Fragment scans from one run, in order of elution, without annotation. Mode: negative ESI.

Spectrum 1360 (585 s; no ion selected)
mz,intensity
564.366,100
550.564,71
565.628,37
646.707,25
679.168,12
648.422,8
658.250,7
566.514,5
694.419,4
667.750,3

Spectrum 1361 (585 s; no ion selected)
mz,intensity
550.223,100
564.315,66
619.084,51
565.528,36
632.670,27
647.833,16
621.833,9
566.586,8
552.528,8
630.583,7
551.583,7
537.501,5
512.428,4
503.417,3

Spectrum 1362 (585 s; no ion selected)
mz,intensity
564.570,100
550.454,70
565.507,38
613.334,10
646.606,10
648.667,6
610.583,4
562.417,2

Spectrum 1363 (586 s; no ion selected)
mz,intensity
564.521,100
565.577,72
550.481,51
566.418,33
551.679,20
599.334,15
633.417,9
592.672,7
679.583,5
646.500,4

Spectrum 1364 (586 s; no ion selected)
mz,intensity
564.445,100
592.685,35
550.540,23
551.549,14
565.581,10
620.668,8
536.501,7
603.251,5
563.175,5
561.667,3
589.419,3
634.751,3
583.250,3
591.583,2

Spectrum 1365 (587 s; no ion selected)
mz,intensity
564.485,100
550.552,66
551.491,53
565.403,11
584.251,10
646.726,8
669.502,6
562.583,5
651.333,2

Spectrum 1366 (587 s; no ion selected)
mz,intensity
550.506,100
564.602,85
565.653,33
536.333,20
646.662,17
515.503,13
564.039,13
551.488,12
537.417,7
513.417,7
638.417,6
556.167,4
592.833,4
514.417,3

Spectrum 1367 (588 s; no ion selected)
mz,intensity
564.406,100
550.649,45
565.483,17
648.501,12
658.333,5
566.525,3

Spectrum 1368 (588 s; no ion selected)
mz,intensity
564.453,100
550.439,52
646.500,21
565.618,10
551.667,8
566.250,4
592.667,4
620.417,2

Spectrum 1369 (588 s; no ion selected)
mz,intensity
550.408,100
564.469,65
673.540,60
552.253,21
565.600,18
606.417,16
592.500,12
648.750,4
646.833,3
587.250,2

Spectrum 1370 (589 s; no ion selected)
mz,intensity
550.411,100
564.613,89
565.379,22
551.501,19
646.837,12
647.654,7
660.167,3

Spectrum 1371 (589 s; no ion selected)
mz,intensity
564.520,100
550.627,36
551.429,35
565.639,13
553.250,5
535.336,4

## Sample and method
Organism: Mus musculus
Instrument: TSQ Altis
Material: cerebrum (brain)
Treatment: PLX5622 diet (microglial depletion)
This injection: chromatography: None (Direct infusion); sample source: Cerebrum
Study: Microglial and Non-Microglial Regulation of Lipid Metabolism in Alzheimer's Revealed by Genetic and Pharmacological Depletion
